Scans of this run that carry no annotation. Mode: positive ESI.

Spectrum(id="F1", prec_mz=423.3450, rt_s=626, mz=np.array([93.0695, 130.9998, 141.9899, 163.0174, 167.0018, 167.0363, 176.9455, 184.0665, 186.9904, 195.0287, 217.0121, 227.0180, 239.9933, 241.0051, 241.0964, 304.1242, 339.0957, 344.9600, 345.2194, 355.1910, 361.2423, 367.1959, 382.2144, 398.2487, 400.7501, 421.1097, 421.7823, 423.3397]), intensity=np.array([63, 56, 60, 74, 67, 58, 72, 88, 60, 84, 58, 56, 58, 70, 63, 81, 77, 60, 88, 77, 79, 70, 60, 65, 60, 60, 109, 1000]))

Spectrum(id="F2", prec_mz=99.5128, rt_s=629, mz=np.array([88.0014, 97.0107, 97.5088, 99.5135]), intensity=np.array([127, 659, 110, 1000]))

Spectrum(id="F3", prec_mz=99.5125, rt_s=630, mz=np.array([88.0225, 96.0129, 97.0084, 98.0084]), intensity=np.array([203, 358, 1000, 293]))

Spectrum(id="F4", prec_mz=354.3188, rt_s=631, mz=np.array([83.0838, 93.0362, 97.1007, 109.1029, 113.0824, 117.0596, 123.1193, 129.1319, 140.0661, 147.0826, 165.1658, 184.0736, 185.0822, 222.2184, 223.8806, 256.2605, 264.1873, 264.2691, 265.2769, 313.2887, 314.2878, 331.3079, 332.2982, 342.7778, 343.2498, 343.7537, 344.2910, 354.3207]), intensity=np.array([75, 72, 89, 80, 64, 64, 230, 97, 69, 108, 66, 1000, 202, 97, 86, 152, 119, 463, 78, 122, 72, 274, 166, 97, 80, 122, 105, 310]))

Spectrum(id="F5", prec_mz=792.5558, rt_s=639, mz=np.array([83.0881, 125.0018, 146.9804, 184.0741, 185.0773, 204.0932, 267.2693, 310.3109, 341.3077, 354.2844, 385.2740, 603.5314, 604.5367, 605.4980, 605.5530, 606.5587, 607.5591, 651.5375, 652.5377, 653.5419, 654.5521, 655.5583, 788.6130, 789.5461, 789.6190, 790.5109, 790.5611, 792.5499]), intensity=np.array([56, 74, 33, 820, 91, 32, 54, 36, 38, 40, 33, 94, 111, 65, 407, 121, 59, 1000, 407, 128, 35, 48, 82, 51, 60, 65, 183, 573]))

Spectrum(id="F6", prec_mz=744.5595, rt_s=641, mz=np.array([184.0743, 185.0762, 313.2829, 601.5183, 602.5314, 603.5272, 742.5219, 744.5540]), intensity=np.array([1000, 68, 25, 140, 45, 52, 66, 191]))

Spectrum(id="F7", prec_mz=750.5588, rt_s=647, mz=np.array([86.0963, 109.1025, 124.9969, 135.1194, 145.1035, 157.1266, 184.0743, 185.0766, 203.1807, 270.2417, 361.2818, 387.2377, 387.2871, 390.2740, 437.3275, 464.2793, 575.5034, 609.5231, 611.5350, 612.5434, 613.5352, 746.5970, 747.4802, 747.5861, 748.5101, 748.5596, 748.5961, 750.5478]), intensity=np.array([28, 22, 44, 21, 22, 20, 1000, 95, 27, 21, 46, 21, 44, 27, 22, 20, 25, 32, 101, 39, 22, 60, 24, 137, 29, 75, 51, 172]))

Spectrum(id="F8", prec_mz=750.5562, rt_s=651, mz=np.array([125.0010, 184.0286, 184.0735, 185.0781, 186.0647, 269.2317, 294.3191, 330.2843, 359.2636, 361.2720, 364.2506, 387.2850, 388.3002, 390.2864, 391.3199, 392.2877, 606.5608, 609.5203, 611.5388, 612.5372, 613.5273, 746.5486, 746.6071, 747.5606, 747.6100, 748.4826, 748.5503, 750.5587]), intensity=np.array([86, 28, 1000, 60, 25, 26, 24, 23, 45, 42, 22, 65, 23, 33, 42, 46, 59, 59, 48, 27, 33, 27, 49, 46, 63, 23, 32, 258]))

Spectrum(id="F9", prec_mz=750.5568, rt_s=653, mz=np.array([86.0962, 97.1001, 121.0140, 124.9981, 175.1500, 184.0737, 185.0779, 201.1639, 203.1823, 309.3042, 359.2617, 361.2811, 364.2509, 387.2893, 388.2972, 390.2780, 392.2908, 573.4128, 609.5345, 611.5434, 612.5412, 613.5557, 730.5530, 746.5424, 746.6043, 747.5942, 748.5648, 750.5510]), intensity=np.array([31, 27, 26, 51, 25, 1000, 104, 32, 33, 26, 53, 38, 32, 120, 32, 41, 25, 26, 34, 78, 39, 55, 23, 24, 23, 113, 57, 229]))

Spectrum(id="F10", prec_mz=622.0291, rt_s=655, mz=np.array([142.9953, 176.9951, 182.9713, 184.0746, 186.9713, 191.9995, 195.1437, 226.9177, 247.9436, 248.9142, 255.2475, 269.9382, 274.0831, 282.3038, 290.9249, 311.9706, 321.1026, 349.9661, 393.9719, 450.1307, 463.0936, 472.3119, 540.0153, 618.4487, 619.3715, 620.3662, 620.4775, 622.0269]), intensity=np.array([25, 34, 24, 40, 24, 26, 24, 24, 30, 35, 27, 29, 25, 25, 46, 32, 28, 27, 46, 30, 30, 30, 36, 54, 172, 69, 69, 1000]))

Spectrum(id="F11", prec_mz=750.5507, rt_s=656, mz=np.array([81.0677, 125.0001, 184.0737, 185.0764, 186.0784, 237.2186, 307.3023, 311.2588, 360.2668, 361.2717, 364.2708, 387.2485, 387.2887, 388.2931, 392.2878, 484.2755, 605.5570, 606.5556, 611.5422, 612.5415, 613.5574, 746.6052, 747.5150, 747.5761, 747.6121, 748.5359, 748.5760, 750.5500]), intensity=np.array([23, 40, 1000, 112, 29, 21, 28, 23, 26, 33, 52, 22, 49, 40, 41, 30, 23, 31, 139, 42, 25, 55, 26, 95, 117, 27, 32, 264]))

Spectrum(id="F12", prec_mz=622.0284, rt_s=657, mz=np.array([144.0667, 147.9985, 184.0724, 189.1305, 203.9797, 205.9689, 227.0401, 261.1808, 267.9517, 268.9843, 272.9353, 287.9409, 293.9207, 331.9542, 334.9748, 339.2829, 353.9747, 395.9641, 413.9727, 475.9911, 480.6705, 519.9937, 540.0149, 540.9940, 619.3662, 620.3843, 620.4881, 622.0291]), intensity=np.array([36, 33, 36, 35, 39, 35, 33, 42, 37, 42, 32, 65, 31, 32, 33, 32, 38, 42, 58, 46, 39, 43, 38, 31, 111, 44, 59, 1000]))

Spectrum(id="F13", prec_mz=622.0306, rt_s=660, mz=np.array([112.0629, 212.9158, 225.9973, 245.9389, 247.9068, 249.9025, 250.9150, 274.9444, 289.9557, 291.9351, 336.9586, 339.2358, 341.3427, 352.9465, 371.9670, 475.9874, 478.0027, 535.1177, 540.0082, 541.0029, 542.0168, 619.3660, 619.4304, 619.5471, 620.3586, 620.4153, 620.4715, 622.0291]), intensity=np.array([30, 33, 30, 31, 39, 32, 31, 46, 35, 33, 35, 44, 39, 32, 36, 48, 31, 32, 97, 58, 33, 154, 59, 65, 42, 120, 44, 1000]))

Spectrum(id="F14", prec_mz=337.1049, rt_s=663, mz=np.array([187.0096, 212.0312, 214.2026, 221.2245, 294.7361, 296.0005, 298.2646, 298.3095, 299.3060, 308.0289, 319.2499, 335.2049, 335.2336, 337.1039]), intensity=np.array([50, 25, 34, 40, 42, 27, 44, 1000, 126, 42, 74, 80, 38, 393]))

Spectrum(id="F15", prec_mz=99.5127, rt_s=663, mz=np.array([87.0060, 97.0103]), intensity=np.array([493, 1000]))

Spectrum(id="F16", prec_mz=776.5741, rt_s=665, mz=np.array([124.9997, 184.0737, 185.0753, 186.0785, 387.2921, 448.3226, 633.5646, 635.5367, 637.5515, 756.5482, 772.5807, 773.5391, 773.5862, 773.6597, 774.5661, 776.5735]), intensity=np.array([25, 1000, 78, 34, 33, 21, 24, 44, 36, 38, 77, 57, 74, 28, 59, 342]))

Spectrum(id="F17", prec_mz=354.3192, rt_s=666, mz=np.array([75.0260, 77.0047, 88.0632, 89.0403, 92.0575, 92.9757, 131.0902, 147.0849, 184.0725, 186.0151, 194.1933, 202.8766, 216.8698, 233.1679, 239.2406, 241.0713, 264.2760, 265.2691, 266.2805, 268.2621, 292.8386, 295.2856, 296.2943, 313.2970, 331.2453, 331.3005, 343.2950, 349.3139]), intensity=np.array([119, 93, 137, 119, 110, 123, 159, 79, 1000, 88, 97, 115, 88, 75, 115, 70, 154, 84, 101, 189, 97, 84, 132, 132, 163, 846, 75, 198]))

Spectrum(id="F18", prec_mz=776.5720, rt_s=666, mz=np.array([86.0930, 124.9990, 184.0744, 185.0767, 387.2818, 388.2923, 577.5049, 772.5723, 773.5804, 774.5950, 776.5799]), intensity=np.array([23, 54, 1000, 46, 31, 23, 27, 76, 88, 77, 218]))

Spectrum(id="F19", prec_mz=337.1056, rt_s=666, mz=np.array([112.0091, 140.0722, 165.0120, 233.8935, 249.1771, 256.2643, 257.2775, 279.2325, 289.8531, 293.1975, 298.3104, 299.3149, 335.2178]), intensity=np.array([52, 103, 107, 52, 62, 168, 103, 100, 72, 120, 1000, 179, 110]))

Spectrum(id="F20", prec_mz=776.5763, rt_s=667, mz=np.array([184.0738, 185.0775, 339.2823, 387.2887, 635.5287, 772.5830, 773.5887, 774.6010, 776.5844]), intensity=np.array([1000, 74, 23, 44, 22, 44, 138, 74, 177]))

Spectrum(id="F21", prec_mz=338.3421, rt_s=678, mz=np.array([80.0031, 83.0849, 85.1023, 91.0553, 95.0870, 107.0845, 114.0886, 114.1281, 123.1148, 128.1037, 135.1153, 153.1280, 154.1207, 163.1283, 184.0705, 212.2011, 254.2453, 254.2911, 254.8694, 264.2768, 282.2798, 292.0436, 298.3060, 303.3001, 310.1501, 310.8523, 321.3157, 338.3435]), intensity=np.array([67, 41, 62, 60, 120, 39, 62, 60, 99, 120, 39, 60, 41, 75, 128, 43, 53, 91, 55, 101, 67, 70, 92, 53, 72, 62, 127, 1000]))

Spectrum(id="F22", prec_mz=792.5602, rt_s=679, mz=np.array([81.0702, 121.1027, 131.0869, 135.1193, 184.0734, 185.0774, 186.0828, 267.2769, 339.2826, 341.3040, 354.2804, 358.3104, 603.5330, 604.5444, 605.5521, 606.5504, 651.5355, 652.4929, 652.5463, 653.4700, 653.5533, 654.5580, 655.5547, 788.5519, 788.6045, 789.6227, 790.5471, 792.5646]), intensity=np.array([75, 75, 70, 94, 1000, 88, 50, 66, 51, 74, 52, 63, 332, 174, 729, 214, 714, 47, 424, 48, 333, 245, 101, 67, 84, 105, 137, 312]))

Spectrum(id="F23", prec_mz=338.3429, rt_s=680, mz=np.array([100.0769, 109.0267, 111.0815, 111.1161, 125.0968, 125.1339, 129.0832, 141.1040, 142.1215, 152.1458, 164.0837, 182.8880, 184.0711, 191.0901, 221.1997, 226.2426, 247.1299, 251.2349, 254.2839, 255.2817, 261.2586, 284.3057, 303.2995, 318.7836, 321.3118, 322.3125, 334.7229, 338.3401]), intensity=np.array([61, 74, 77, 64, 99, 64, 83, 93, 87, 70, 99, 61, 157, 74, 103, 70, 61, 64, 247, 67, 61, 74, 67, 67, 64, 64, 61, 1000]))

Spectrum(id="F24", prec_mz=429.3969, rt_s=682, mz=np.array([86.0931, 95.0825, 102.0895, 109.0612, 109.1019, 110.1065, 127.1100, 140.9831, 174.9955, 178.0150, 182.9962, 189.0067, 192.0094, 199.0564, 267.2726, 322.8597, 336.3316, 339.1816, 357.1917, 367.2131, 393.3361, 393.3706, 396.2805, 407.7632, 411.3888, 412.3915, 416.2715, 427.3115]), intensity=np.array([32, 36, 31, 38, 1000, 32, 230, 38, 40, 32, 30, 44, 30, 44, 41, 31, 71, 59, 84, 36, 59, 262, 57, 31, 59, 65, 40, 175]))

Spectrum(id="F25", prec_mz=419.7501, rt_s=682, mz=np.array([143.0011, 150.0131, 153.9993, 163.0110, 174.9917, 176.9823, 177.0180, 184.0750, 189.0091, 191.0059, 201.0149, 203.0199, 209.0805, 217.0479, 223.0262, 227.0167, 229.0419, 235.9960, 263.0596, 289.1619, 303.1558, 311.0189, 349.1838, 351.2027, 358.1628, 361.1733, 363.1623, 390.7399]), intensity=np.array([374, 230, 237, 252, 403, 561, 230, 1000, 317, 525, 324, 482, 345, 230, 245, 295, 230, 266, 360, 317, 374, 295, 259, 266, 273, 914, 381, 554]))

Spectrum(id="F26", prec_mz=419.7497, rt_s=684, mz=np.array([85.1011, 86.0999, 154.9998, 157.0146, 158.9888, 160.9929, 163.0172, 167.0059, 169.0193, 173.0249, 181.0155, 184.0719, 185.0114, 197.0329, 199.0082, 207.0423, 215.0305, 225.0377, 229.0306, 243.0318, 265.0738, 339.2147, 358.1758, 361.1629, 362.1662, 363.1608, 364.1670, 367.2010]), intensity=np.array([273, 383, 191, 186, 180, 208, 224, 180, 492, 186, 191, 1000, 262, 208, 284, 180, 246, 257, 208, 224, 208, 202, 191, 306, 399, 328, 202, 197]))

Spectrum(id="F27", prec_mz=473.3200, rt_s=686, mz=np.array([93.0648, 120.0674, 131.0848, 143.1088, 147.1141, 158.0087, 249.0138, 249.0673, 250.0711, 268.2691, 305.1263, 306.1413, 308.1332, 361.1082, 361.1927, 362.1172, 362.1965, 363.1889, 399.9289, 416.8027, 417.2006, 417.2562, 418.2608, 430.3716, 453.2163, 470.6944, 471.3275, 473.3222]), intensity=np.array([36, 44, 42, 45, 39, 42, 42, 468, 99, 36, 330, 91, 39, 39, 942, 42, 330, 55, 53, 36, 41, 447, 62, 52, 50, 38, 179, 1000]))

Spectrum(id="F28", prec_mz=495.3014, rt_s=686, mz=np.array([99.0852, 104.1081, 121.0652, 167.0007, 184.0733, 197.0469, 225.0408, 254.2849, 270.3097, 305.3090, 306.1390, 309.1923, 321.9909, 375.1780, 395.7737, 428.7369, 430.0798, 440.1972, 452.2943, 458.3598, 478.2865, 491.3103, 493.1168, 493.2472, 493.3927, 493.5193, 495.3024]), intensity=np.array([38, 21, 21, 17, 62, 20, 26, 19, 17, 18, 24, 19, 15, 44, 19, 16, 26, 19, 19, 14, 17, 19, 11, 15, 18, 28, 1000]))

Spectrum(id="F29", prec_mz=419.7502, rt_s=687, mz=np.array([83.0889, 86.0957, 159.0078, 163.0139, 181.0165, 184.0747, 185.0003, 193.0512, 202.9998, 205.0217, 213.0291, 233.0933, 239.0382, 246.0841, 247.1027, 251.0543, 253.0801, 263.0557, 272.9977, 276.9867, 339.1580, 346.6747, 350.1769, 358.1740, 361.1712, 362.1657, 405.7499, 417.3285]), intensity=np.array([342, 717, 283, 467, 283, 892, 383, 333, 292, 392, 300, 417, 442, 267, 300, 275, 242, 483, 267, 283, 267, 258, 492, 675, 1000, 367, 250, 267]))

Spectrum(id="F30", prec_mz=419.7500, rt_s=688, mz=np.array([87.1040, 124.9983, 143.0037, 155.0029, 168.9877, 171.0305, 174.9881, 176.9873, 184.0721, 196.0776, 197.0165, 201.0010, 223.0227, 224.1051, 229.0387, 241.0384, 261.1302, 266.0721, 286.0182, 337.1331, 358.2046, 361.1656, 362.1179, 363.1660, 364.1644, 391.7108, 405.7537, 408.7868]), intensity=np.array([325, 276, 260, 521, 268, 293, 325, 260, 878, 317, 301, 374, 350, 301, 350, 471, 317, 260, 333, 285, 325, 1000, 260, 309, 268, 285, 268, 268]))

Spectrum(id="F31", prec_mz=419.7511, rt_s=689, mz=np.array([86.0988, 109.1026, 140.9890, 142.9756, 169.0134, 173.0114, 174.9941, 175.9871, 181.0150, 182.9965, 184.0737, 195.0317, 223.0382, 229.0374, 235.0289, 255.0955, 263.0580, 267.0564, 270.1162, 283.2625, 351.1850, 357.2206, 358.1668, 361.1543, 362.1739, 363.1852, 373.6977, 391.1894]), intensity=np.array([673, 317, 539, 308, 356, 356, 385, 298, 356, 442, 1000, 317, 529, 721, 510, 365, 327, 298, 356, 414, 490, 317, 490, 740, 365, 385, 336, 308]))

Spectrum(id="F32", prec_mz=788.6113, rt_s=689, mz=np.array([125.0006, 184.0741, 185.0764, 186.0775, 603.5342, 605.5497, 784.5794, 785.5862, 786.5997, 788.6146]), intensity=np.array([42, 1000, 135, 62, 60, 57, 148, 110, 168, 83]))

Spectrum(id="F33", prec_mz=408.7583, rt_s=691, mz=np.array([86.0953, 106.0767, 131.9998, 182.0282, 185.0790, 189.0037, 191.0026, 191.0403, 199.0020, 199.0664, 228.0606, 229.0388, 242.0962, 250.9952, 297.2847, 312.1650, 315.0758, 331.2113, 337.1848, 339.1805, 343.1971, 347.2231, 349.1886, 354.1980, 357.1964, 380.2269, 386.7548, 394.7803]), intensity=np.array([468, 330, 255, 234, 309, 287, 458, 298, 319, 234, 234, 255, 319, 372, 340, 362, 245, 287, 298, 298, 1000, 287, 489, 447, 958, 447, 287, 394]))

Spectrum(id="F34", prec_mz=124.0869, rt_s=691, mz=np.array([115.9717, 124.0873]), intensity=np.array([87, 1000]))

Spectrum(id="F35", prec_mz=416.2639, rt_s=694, mz=np.array([86.0949, 155.0120, 184.0752, 203.0238, 228.0535, 241.0724, 245.2664, 271.1362, 313.1562, 329.1607, 331.1567, 331.2117, 339.1710, 357.2114, 367.1899, 368.2059, 394.2544, 394.7292, 395.2552, 395.7596, 396.2625, 396.7466, 397.2433, 397.7527, 404.7587, 405.2559, 405.7570, 406.2514]), intensity=np.array([271, 184, 208, 141, 115, 236, 115, 135, 147, 323, 133, 147, 124, 127, 190, 158, 158, 156, 118, 1000, 297, 363, 153, 133, 631, 352, 282, 248]))

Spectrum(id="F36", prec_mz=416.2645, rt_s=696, mz=np.array([86.0975, 142.9935, 145.0493, 157.0163, 170.9945, 181.0491, 183.0545, 185.0425, 189.0062, 191.0063, 193.0177, 211.0635, 213.0430, 236.9915, 261.1045, 293.1518, 304.0497, 311.1690, 329.1683, 331.1591, 394.2470, 394.7498, 395.7554, 396.2535, 396.7594, 404.7577, 405.7549, 416.2655]), intensity=np.array([364, 195, 186, 200, 200, 223, 159, 232, 314, 164, 232, 159, 304, 200, 159, 177, 159, 186, 477, 191, 245, 354, 813, 573, 386, 1000, 409, 277]))

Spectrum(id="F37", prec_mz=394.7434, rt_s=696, mz=np.array([110.0683, 119.0789, 121.0924, 141.0707, 151.0070, 153.0007, 157.1255, 163.0154, 184.0730, 187.0321, 189.0176, 271.0055, 285.2289, 300.0378, 311.1556, 314.0472, 326.1686, 329.1464, 329.1942, 332.8282, 338.3357, 341.1940, 346.1906, 349.1896, 351.8291, 364.1997, 377.2922, 381.7541]), intensity=np.array([394, 455, 333, 333, 439, 364, 318, 364, 864, 379, 515, 333, 470, 394, 758, 348, 1000, 833, 545, 561, 379, 333, 455, 651, 333, 409, 394, 394]))

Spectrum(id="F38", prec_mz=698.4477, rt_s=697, mz=np.array([87.0450, 124.9995, 184.0734, 185.0781, 203.1271, 229.1357, 258.1581, 337.2076, 359.2000, 559.5188, 561.5377, 641.4376, 646.4233, 675.4492, 675.9592, 676.9494, 695.9686, 696.4957, 698.4515]), intensity=np.array([215, 55, 1000, 48, 22, 42, 45, 30, 21, 26, 22, 20, 29, 63, 31, 35, 199, 71, 965]))

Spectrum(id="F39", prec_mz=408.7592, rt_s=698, mz=np.array([86.0981, 125.0047, 143.0009, 154.1619, 163.0209, 178.9409, 184.0714, 189.0130, 200.0265, 241.0537, 241.0893, 264.2674, 276.0135, 283.2579, 298.2180, 329.2044, 331.2205, 336.1833, 337.1683, 339.1806, 343.1911, 349.1992, 354.1975, 357.1954, 359.1877, 368.2144, 380.2651, 397.2665]), intensity=np.array([348, 356, 217, 287, 339, 374, 1000, 356, 278, 539, 226, 226, 235, 217, 322, 417, 217, 217, 322, 330, 278, 244, 313, 496, 278, 287, 226, 270]))

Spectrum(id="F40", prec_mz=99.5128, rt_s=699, mz=np.array([74.9382, 88.0055, 97.0106, 98.0100]), intensity=np.array([119, 137, 1000, 200]))

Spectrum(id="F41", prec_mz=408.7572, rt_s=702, mz=np.array([86.0965, 98.1076, 125.0000, 131.0007, 155.0002, 156.9982, 163.0111, 172.9951, 173.0210, 174.9943, 175.0924, 185.0133, 189.0066, 195.9412, 199.0253, 211.0270, 229.0416, 241.1080, 243.0767, 275.1062, 311.1605, 326.1645, 330.3366, 339.1773, 349.2325, 354.1932, 357.1937, 385.7566]), intensity=np.array([1000, 235, 435, 496, 235, 270, 244, 244, 313, 383, 287, 313, 417, 278, 261, 270, 287, 261, 278, 287, 296, 365, 478, 339, 348, 635, 748, 478]))

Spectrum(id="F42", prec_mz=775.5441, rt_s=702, mz=np.array([86.0961, 117.0930, 146.9847, 175.1334, 184.0188, 184.0737, 185.0771, 215.1448, 233.1745, 264.2779, 302.2220, 366.1387, 476.3152, 478.3322, 479.3267, 504.3410, 522.2573, 572.5197, 577.5250, 597.4863, 599.5138, 721.4753, 723.4940, 760.5846, 761.5840, 772.5815, 772.6274, 775.5439]), intensity=np.array([43, 78, 80, 70, 23, 1000, 74, 43, 38, 27, 28, 41, 65, 93, 32, 35, 33, 26, 40, 23, 38, 28, 39, 25, 43, 61, 31, 68]))

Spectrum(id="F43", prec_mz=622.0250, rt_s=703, mz=np.array([162.9656, 171.9346, 174.9898, 184.0725, 208.9590, 225.0740, 244.9254, 251.0609, 263.0880, 263.1282, 269.9359, 287.9482, 289.9485, 311.2939, 330.9434, 332.9378, 339.3398, 415.9728, 433.9720, 477.9845, 503.0464, 527.3060, 618.4164, 618.9109, 619.1512, 619.3673, 620.3568, 622.0297]), intensity=np.array([39, 34, 43, 43, 32, 36, 36, 37, 44, 53, 36, 34, 37, 36, 58, 48, 41, 49, 36, 128, 34, 36, 131, 37, 54, 201, 51, 1000]))

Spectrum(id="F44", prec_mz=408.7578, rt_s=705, mz=np.array([86.0935, 102.0921, 109.1022, 124.9992, 131.9424, 155.0340, 163.0181, 174.9921, 181.0282, 184.0750, 185.0157, 203.0265, 207.0681, 213.0400, 217.9458, 227.0593, 239.2463, 248.1200, 258.0015, 264.2733, 271.1147, 298.1485, 339.1989, 341.1783, 354.1949, 357.2107, 367.2103, 406.3257]), intensity=np.array([439, 533, 346, 626, 224, 234, 505, 467, 234, 1000, 448, 542, 234, 430, 365, 243, 318, 280, 355, 280, 336, 280, 234, 411, 794, 411, 421, 748]))

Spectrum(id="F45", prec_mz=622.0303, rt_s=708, mz=np.array([115.9554, 117.0865, 145.0803, 211.9344, 219.0232, 226.9749, 243.9386, 245.9102, 271.9303, 274.0671, 287.9362, 311.2757, 329.3157, 351.2320, 351.9536, 393.9735, 419.8434, 457.9959, 477.9854, 539.9873, 540.0177, 558.0233, 571.6819, 573.3441, 619.3687, 619.4171, 620.3666, 622.0295]), intensity=np.array([80, 77, 46, 48, 35, 35, 34, 50, 46, 40, 43, 40, 58, 40, 37, 62, 61, 66, 86, 88, 64, 45, 56, 42, 278, 67, 72, 1000]))

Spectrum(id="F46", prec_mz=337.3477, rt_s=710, mz=np.array([85.0985, 101.0777, 109.1007, 155.1778, 168.8654, 177.1195, 179.1833, 191.0087, 235.2385, 296.3288, 319.3225, 326.9084, 335.2216, 337.3501]), intensity=np.array([73, 56, 131, 70, 50, 47, 50, 123, 59, 53, 34, 95, 84, 1000]))

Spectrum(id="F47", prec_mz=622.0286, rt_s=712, mz=np.array([157.1227, 203.1804, 204.9661, 209.9847, 228.0168, 233.1764, 269.0940, 284.2959, 289.9358, 290.9241, 299.1600, 307.7269, 311.9640, 325.2571, 331.9493, 447.1103, 455.9689, 480.7964, 515.3060, 536.2119, 540.0097, 540.0914, 558.0161, 575.3677, 619.3669, 620.3534, 620.3918, 622.0312]), intensity=np.array([36, 39, 50, 45, 36, 64, 73, 34, 44, 34, 61, 42, 39, 55, 34, 36, 33, 42, 38, 38, 47, 50, 59, 44, 314, 81, 36, 1000]))

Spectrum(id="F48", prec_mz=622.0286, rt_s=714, mz=np.array([115.0764, 117.0768, 133.0995, 157.0953, 157.1248, 166.0867, 179.1476, 233.1764, 246.9179, 269.9361, 299.1523, 343.2062, 349.2496, 393.9703, 433.9743, 477.9901, 478.1334, 483.7263, 494.0042, 539.9910, 558.0179, 573.3779, 574.3779, 615.9847, 618.4128, 619.3893, 620.3676, 622.0327]), intensity=np.array([43, 53, 39, 43, 46, 46, 46, 135, 37, 63, 43, 39, 56, 104, 37, 55, 51, 48, 44, 80, 83, 55, 41, 53, 39, 152, 77, 1000]))

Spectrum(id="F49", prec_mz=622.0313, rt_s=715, mz=np.array([81.0335, 87.0435, 117.0932, 157.1103, 175.1400, 195.0394, 202.9736, 204.9786, 218.9666, 223.1108, 230.9271, 248.9156, 248.9695, 268.9170, 287.9468, 289.9351, 350.9733, 407.2910, 415.9674, 460.1691, 475.9921, 540.0349, 618.5084, 618.9008, 619.3615, 620.3727, 620.4213, 622.0293]), intensity=np.array([87, 63, 89, 52, 89, 54, 56, 52, 73, 75, 73, 54, 68, 56, 63, 139, 61, 59, 70, 89, 59, 75, 70, 75, 303, 303, 59, 1000]))

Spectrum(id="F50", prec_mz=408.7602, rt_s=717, mz=np.array([83.0854, 85.1065, 132.9985, 152.9976, 153.0228, 163.0134, 181.0522, 182.9694, 184.0699, 185.0055, 189.0009, 193.0212, 215.9580, 221.0320, 230.9678, 239.9974, 256.0184, 283.0240, 337.1407, 339.1837, 345.2763, 354.1936, 357.1945, 358.0646, 362.1915, 386.2346, 396.7387, 406.3413]), intensity=np.array([475, 400, 363, 375, 350, 712, 500, 350, 850, 650, 450, 375, 525, 400, 387, 400, 400, 350, 363, 538, 562, 950, 987, 538, 350, 363, 400, 1000]))

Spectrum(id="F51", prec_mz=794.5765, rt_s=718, mz=np.array([87.0445, 117.0913, 146.9823, 164.0086, 175.1348, 184.0744, 185.0775, 186.0780, 204.1542, 233.1768, 291.2246, 352.2780, 367.3224, 577.5255, 605.5502, 606.5567, 607.5623, 649.5216, 650.5184, 651.5300, 653.5522, 654.5518, 655.5532, 790.5452, 790.6178, 791.5407, 791.6241, 794.5755]), intensity=np.array([49, 160, 65, 42, 97, 1000, 153, 193, 63, 75, 41, 44, 68, 50, 99, 95, 65, 62, 52, 41, 407, 147, 47, 71, 213, 148, 156, 267]))

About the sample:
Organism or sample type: Mus musculus
Acquired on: maXis
Run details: material: fetal intestine; treatment: poly I:C, no Streptococcus
Dataset: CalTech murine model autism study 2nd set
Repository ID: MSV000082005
